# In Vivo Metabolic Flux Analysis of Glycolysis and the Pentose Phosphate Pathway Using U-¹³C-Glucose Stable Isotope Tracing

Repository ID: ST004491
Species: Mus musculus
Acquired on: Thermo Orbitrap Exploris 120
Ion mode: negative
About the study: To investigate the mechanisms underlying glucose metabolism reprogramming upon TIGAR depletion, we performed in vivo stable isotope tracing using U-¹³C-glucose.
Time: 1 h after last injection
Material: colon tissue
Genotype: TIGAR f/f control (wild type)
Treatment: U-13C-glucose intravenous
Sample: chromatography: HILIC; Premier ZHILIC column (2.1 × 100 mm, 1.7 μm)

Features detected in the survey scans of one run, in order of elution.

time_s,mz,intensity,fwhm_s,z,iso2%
259,533.109,2.4e5,4,1,-
259,481.164,2.2e5,4,-,-
259,329.087,2.1e5,4,-,-
259,197.058,1.9e5,3,-,-
259,133.014,9.9e5,2,-,-
259,181.045,9.2e5,3,-,-
259,128.035,8.1e5,6,-,-
259,191.020,7.6e5,6,-,-
259,541.090,6.7e5,3,1,19
259,641.071,3.6e5,2,-,-
259,196.054,2.6e5,3,-,-
259,279.233,2.2e5,70,-,-
259,421.075,2.0e5,1,-,-
259,134.018,1.9e5,2,-,-
259,147.069,1.3e6,2,-,-
259,203.087,1.2e6,3,-,-
259,389.013,7.8e5,2,-,-
259,587.027,7.1e5,2,1,-
259,443.057,6.7e5,2,-,-
259,83.014,4.1e5,3,-,-
259,351.057,3.9e5,2,-,-
259,319.048,3.7e5,2,-,-
259,131.035,3.6e5,2,-,-
259,129.039,2.2e5,2,-,-
259,593.035,2.1e5,1,-,-
259,710.144,2.0e5,2,-,-
260,343.076,1.3e6,4,1,18
260,85.029,1.2e6,3,1,-
260,101.024,1.1e6,2,-,-
260,274.950,9.8e5,4,-,-
260,358.046,6.4e5,2,1,47
260,128.055,5.1e5,4,-,-
260,785.041,5.0e5,1,1,-
260,791.049,4.8e5,2,1,-
260,88.040,3.8e5,4,-,-
260,807.023,3.3e5,2,-,-
260,739.104,3.2e5,2,1,-
260,119.017,3.1e5,5,-,-
260,755.077,2.8e5,2,1,-
260,839.085,2.1e5,1,-,-
260,657.045,1.9e5,2,-,-
260,777.059,1.8e5,2,-,-
260,410.995,1.7e5,3,-,-
260,571.053,1.5e6,2,1,-
260,201.071,8.0e5,3,-,-
260,395.021,5.0e5,3,-,-
260,769.067,4.1e5,2,1,-
260,709.141,2.7e5,3,-,-
260,372.031,2.1e5,3,-,-
260,761.086,1.9e5,2,-,-
260,178.032,1.9e5,3,-,-
260,92.034,2.5e5,41,-,-
260,129.058,2.3e5,6,-,-
260,557.064,2.0e5,3,1,-
261,260.002,4.1e5,5,-,-
261,168.989,2.7e5,9,-,-
261,315.120,5.6e5,7,-,-
261,85.004,3.8e5,4,-,-
261,142.999,1.4e6,3,1,-
261,173.009,1.1e6,2,-,-
261,226.996,4.1e5,3,-,-
261,290.945,2.9e5,2,1,-
261,228.068,2.4e5,3,-,-
261,395.116,2.1e5,5,-,-
261,257.078,2.1e5,2,1,-
262,316.123,3.1e5,6,1,14
262,120.032,2.3e5,14,-,-
262,203.020,2.9e5,2,1,42
262,167.044,2.7e5,5,-,-
262,249.047,2.0e5,2,1,-
262,230.039,1.5e6,3,1,14
262,116.929,1.0e6,1,-,-
262,227.065,9.2e5,3,-,-
262,305.023,2.3e5,2,-,-
262,146.966,2.2e5,2,-,-
262,74.025,4.0e5,2,-,-
262,194.906,3.4e5,2,-,-
262,134.895,3.2e5,3,-,-
262,220.008,1.9e5,2,-,-
262,275.041,1.9e5,2,-,-
263,361.091,9.2e5,2,1,34
263,116.929,8.1e5,2,-,-
263,388.110,5.8e5,2,1,10
263,154.062,3.1e5,2,-,-
263,154.947,2.9e5,4,-,-
263,223.020,2.3e5,3,-,-
263,103.004,6.3e5,1,-,-
263,133.014,5.3e5,1,-,-
263,171.006,4.4e5,1,-,-
263,474.193,4.1e5,2,1,26
263,198.061,3.3e5,2,-,-
263,480.123,1.9e5,2,1,-
264,147.069,1.2e6,3,-,-
264,75.009,9.0e5,2,-,-
264,148.072,5.0e5,3,1,-
264,303.081,2.8e5,3,1,12
264,175.072,2.0e5,3,-,-
264,328.124,1.9e5,3,-,-
264,253.009,1.9e5,2,-,-
264,163.061,1.7e5,3,-,-
264,402.165,1.2e6,4,1,18
264,103.004,8.3e5,1,-,-
264,136.033,3.0e5,5,-,-
264,737.226,2.9e5,5,1,-
264,414.128,1.8e5,3,-,-
264,398.120,8.1e5,5,-,-
264,165.040,8.0e5,2,-,-
264,171.006,8.0e5,3,-,-
264,133.014,8.0e5,1,-,-
264,196.054,4.3e5,5,-,-
264,656.226,2.1e5,4,1,-
264,197.022,2.1e5,6,-,-
264,277.140,5.9e5,3,1,-
264,118.051,4.0e5,4,-,-
264,913.329,3.0e5,4,1,-
265,89.024,1.2e6,4,-,-
265,128.035,6.4e5,3,-,-
265,203.087,6.3e5,3,-,-
265,198.061,3.9e5,3,-,-
265,852.304,3.7e5,4,1,-
265,197.058,3.0e5,4,-,-
265,124.007,1.8e5,10,-,-
265,168.078,1.7e5,5,-,-
265,905.777,1.7e5,2,2,-
265,777.225,1.7e5,3,2,-
265,75.009,1.1e6,2,-,-
265,784.150,7.0e5,5,1,12
265,78.959,6.5e5,4,-,-
265,1027.404,3.7e5,3,1,21
265,199.064,1.8e5,4,-,-
265,89.024,1.2e6,1,-,-
265,168.043,7.5e5,3,-,-
265,152.996,6.7e5,5,1,-
265,299.102,4.7e5,3,-,-
265,243.077,3.3e5,3,-,-
265,134.047,2.7e5,16,-,-
265,806.278,2.7e5,4,1,-
265,78.958,2.6e5,3,-,-
265,499.183,2.2e5,3,-,-
265,912.325,9.7e5,4,-,-
265,655.223,9.5e5,4,-,-
265,129.019,7.5e5,5,-,-
265,428.109,6.0e5,4,1,-
265,179.056,5.2e5,8,-,-
265,257.043,4.4e5,3,-,-
266,165.040,1.1e6,2,-,-
266,191.020,8.7e5,3,-,-
266,147.030,6.3e5,3,-,-
266,74.025,6.0e5,3,-,-
266,832.301,5.6e5,4,1,15
266,104.035,3.1e5,1,-,-
266,253.144,2.6e5,5,-,-
266,321.083,2.6e5,4,-,-
266,134.018,2.0e5,4,-,-
266,112.052,9.2e5,17,-,-
266,319.091,8.9e5,4,1,-
266,114.020,7.4e5,1,1,-
266,770.301,6.1e5,4,1,15
266,928.299,2.4e5,3,-,-
266,75.009,8.4e5,2,-,-
266,129.019,6.2e5,3,-,-
266,671.197,3.2e5,4,-,-
266,292.072,3.1e5,5,-,-
267,388.149,9.4e5,3,1,-
267,95.025,2.6e5,3,-,-
267,102.056,1.9e5,2,-,-
267,245.114,1.7e5,6,-,-
267,114.020,8.8e5,1,-,-
267,191.020,7.6e5,1,-,-
267,171.006,7.3e5,2,-,-
267,154.062,6.6e5,5,-,-
267,299.097,6.5e5,3,1,20
267,147.030,5.9e5,2,-,-
267,305.135,5.1e5,5,-,-
267,595.201,2.6e5,5,-,-
267,285.082,9.5e5,2,1,-
267,361.138,7.7e5,2,1,-
267,187.109,5.3e5,4,-,-
267,88.040,3.5e5,6,-,-
267,132.050,2.6e5,3,1,-
267,75.009,6.0e5,2,-,-
267,72.009,2.3e5,2,-,-
268,259.013,9.8e5,3,1,7
268,272.086,7.9e5,3,1,18
268,189.013,6.9e5,1,-,-
268,230.115,5.7e5,3,1,-
268,262.054,2.3e5,3,1,-
268,191.067,2.3e5,3,-,-
268,134.895,4.4e5,2,-,-
268,194.906,3.6e5,1,-,-
268,213.049,2.9e5,4,-,-
268,201.025,2.2e5,1,-,-
268,289.065,1.7e5,4,-,-
268,191.020,6.0e5,2,-,-
268,216.024,6.7e5,4,1,-
269,186.038,4.3e5,5,1,-
269,99.009,2.8e5,2,-,-
269,446.152,1.8e5,6,-,-
269,189.013,1.1e6,2,1,-
269,307.067,7.0e5,2,1,-
269,116.929,1.5e6,2,-,-
269,134.895,5.2e5,2,-,-
269,146.966,4.0e5,2,-,-
269,220.007,2.4e5,4,-,-
269,136.892,1.7e5,4,-,-
270,154.947,3.3e5,4,-,-
270,161.045,2.0e5,1,-,-
270,272.883,1.9e5,2,-,-
270,195.906,1.7e5,4,-,-
270,194.906,1.1e6,3,-,-
270,146.966,4.6e5,2,-,-
270,172.958,2.2e5,5,-,-
271,99.009,5.0e5,2,-,-
271,103.004,8.2e5,4,-,-
271,195.051,7.1e5,2,-,-
271,111.009,5.3e5,1,-,-
271,96.970,5.2e5,1,-,-
271,404.105,5.1e5,3,1,-
271,83.014,4.7e5,1,-,-
272,85.029,9.5e5,1,-,-
272,89.024,1.3e6,5,-,-
272,113.036,9.4e5,2,-,-
272,377.086,6.2e5,3,-,-
272,119.035,4.7e5,1,-,-
272,154.062,1.4e6,2,-,-
272,181.060,1.1e6,1,-,-
272,178.072,8.8e5,1,-,-
272,172.052,2.3e5,1,-,-
273,105.039,7.2e5,1,1,-
273,234.976,2.7e5,25,-,-
273,199.001,2.3e5,3,-,-
273,408.162,1.9e5,2,-,-
273,166.984,1.7e5,6,-,-
273,195.051,1.2e6,4,-,-
273,90.019,1.1e6,1,-,-
273,163.025,6.0e5,4,-,-
273,173.093,5.5e5,2,-,-
273,158.939,4.3e5,5,-,-
273,72.009,3.5e5,3,-,-
273,379.083,2.5e5,3,-,-
273,95.025,2.3e5,3,-,-
273,296.108,1.8e5,2,-,-
273,269.139,1.8e5,4,-,-
273,103.004,1.1e6,4,-,-
273,133.014,1.0e6,5,-,-
273,96.970,9.6e5,2,-,-
273,127.051,8.2e5,2,-,-
273,114.020,7.4e5,3,-,-
273,115.004,6.2e5,4,-,-
273,232.094,4.5e5,2,-,-
273,78.959,4.5e5,3,-,-
273,201.025,4.1e5,23,-,-
273,169.012,3.7e5,3,-,-
273,387.026,3.2e5,4,-,-
273,298.024,2.8e5,3,-,-
273,168.078,2.8e5,2,-,-
273,120.038,2.8e5,3,-,-
273,292.095,2.7e5,2,-,-
273,341.030,1.8e5,2,-,-
273,484.999,1.8e5,3,-,-
273,113.036,1.3e6,2,1,-
273,119.035,1.2e6,2,-,-
273,97.029,9.1e5,2,-,-
273,217.119,7.1e5,2,-,-
273,146.065,6.6e5,2,-,-
273,284.099,4.7e5,2,-,-
273,366.109,4.4e5,2,-,-
273,185.076,4.0e5,2,-,-
273,291.091,3.8e5,2,-,-
273,78.919,3.7e5,2,-,-
273,173.056,3.6e5,2,-,-
273,171.049,3.6e5,2,-,-
273,98.061,2.8e5,2,-,-
273,293.098,2.7e5,2,-,-
273,568.057,2.6e5,2,-,-
273,223.093,2.4e5,2,-,-
273,225.099,2.3e5,3,-,-
273,410.987,2.2e5,3,-,-
273,198.061,2.1e5,4,-,-
273,283.029,2.0e5,3,-,-
273,236.105,1.9e5,4,-,-
273,132.067,1.9e5,2,-,-
273,258.110,1.8e5,1,-,-
273,345.015,1.7e5,4,-,-
274,75.009,1.5e6,4,-,-
274,238.156,1.4e6,2,-,-
274,124.007,1.3e6,2,-,-
274,317.129,1.2e6,2,-,-
274,170.046,1.1e6,2,-,-
274,290.088,1.1e6,2,-,-
274,73.030,7.7e5,4,-,-
274,220.083,7.5e5,2,-,-
274,230.530,5.5e5,2,2,-
274,265.148,5.4e5,3,-,-
274,172.053,5.0e5,2,-,-
274,173.009,4.8e5,3,-,-
274,293.176,4.5e5,3,-,-
274,222.062,4.5e5,2,-,-
274,244.130,4.3e5,2,-,-
274,209.155,4.2e5,4,1,-
274,80.917,3.4e5,4,-,-
274,237.091,3.3e5,2,-,-
274,192.023,3.2e5,3,-,-
274,117.929,3.0e5,14,-,-
274,486.999,2.9e5,3,-,-
274,166.054,2.8e5,2,-,-
274,390.102,2.8e5,2,-,-
274,143.035,2.4e5,2,-,-
274,221.086,2.3e5,2,-,-
274,225.062,2.3e5,3,-,-
274,160.061,2.2e5,3,-,-
274,196.054,2.2e5,5,-,-
274,95.014,2.2e5,2,-,-
274,327.087,2.1e5,2,-,-
274,504.263,2.0e5,3,-,-
274,607.030,2.0e5,2,-,-
274,148.072,1.8e5,3,-,-
274,294.102,1.8e5,2,-,-
274,222.089,1.8e5,2,-,-
274,403.000,1.7e5,4,-,-
274,183.070,1.7e5,2,-,-
274,367.105,1.4e6,3,1,-
274,178.072,1.3e6,2,1,-
274,201.071,9.9e5,3,1,-
274,323.146,8.7e5,2,-,-
274,118.051,6.8e5,3,-,-
274,305.023,6.0e5,4,-,-
274,223.020,5.0e5,4,-,-
274,128.035,4.3e5,5,-,-
274,113.024,4.3e5,3,-,-
274,85.004,4.0e5,8,-,-
274,168.989,3.9e5,5,-,-
274,253.145,3.3e5,4,-,-
274,221.012,2.4e5,2,-,-
274,105.019,2.3e5,2,-,-
274,282.958,2.0e5,4,-,-
274,417.571,2.0e5,2,-,-
274,535.586,1.8e5,2,-,-
274,320.997,1.7e5,3,-,-
274,230.151,8.4e5,2,-,-
274,102.028,3.5e5,2,-,-
274,72.993,3.3e5,4,-,-
274,88.040,2.8e5,8,-,-
274,384.098,2.7e5,2,-,-
274,263.012,2.6e5,1,-,-
274,156.991,2.5e5,2,-,-
274,484.000,2.4e5,3,-,-
274,187.109,2.2e5,3,-,-
274,120.032,2.1e5,7,-,-
274,246.981,2.1e5,2,-,-
274,547.168,2.0e5,2,-,-
274,81.035,1.8e5,3,-,-
274,546.075,1.7e5,3,-,-
274,152.996,2.6e5,3,-,-
274,298.130,2.4e5,4,-,-
274,178.044,2.3e5,2,-,-
274,134.018,2.2e5,4,-,-
274,341.109,1.9e5,5,-,-
274,229.119,1.8e5,2,-,-
275,115.004,4.6e5,2,-,-
275,215.997,2.7e5,1,-,-
275,134.047,2.6e5,2,-,-
275,278.981,5.3e5,6,-,-
276,116.972,2.3e5,7,-,-
276,99.009,1.3e6,5,-,-
276,89.024,1.1e6,5,-,-
276,117.020,3.1e5,2,-,-
276,134.895,2.4e5,2,-,-
276,103.004,3.7e5,5,-,-
277,183.986,2.1e5,3,-,-
277,146.966,5.3e5,5,-,-
278,272.883,2.9e5,4,-,-
278,143.991,2.4e5,4,-,-
278,194.906,1.4e6,4,-,-
278,195.906,2.2e5,4,1,-
278,88.040,2.2e5,5,-,-
280,168.989,2.2e5,3,-,-
281,99.009,9.8e5,1,-,-
281,71.014,6.5e5,1,-,-
281,158.939,2.6e5,7,-,-
281,264.109,2.1e5,3,1,-
281,161.046,8.3e5,3,1,-
281,85.004,2.7e5,6,-,-
281,104.035,2.2e5,5,-,-
281,74.025,2.2e5,9,-,-
281,178.072,1.8e5,3,-,-
281,215.033,1.4e6,3,1,33
281,89.024,9.1e5,6,-,-
281,83.014,4.6e5,4,1,-
281,75.009,4.3e5,4,-,-
281,103.004,3.8e5,2,-,-
281,146.966,3.6e5,1,-,-
281,131.046,2.0e5,3,-,-
281,278.981,4.5e5,3,1,-
281,116.972,2.5e5,1,-,-
281,134.047,2.0e5,1,-,-
282,88.040,2.2e5,2,-,-
282,154.062,2.9e5,2,-,-
283,116.972,2.3e5,1,-,-
283,143.991,2.7e5,5,-,-
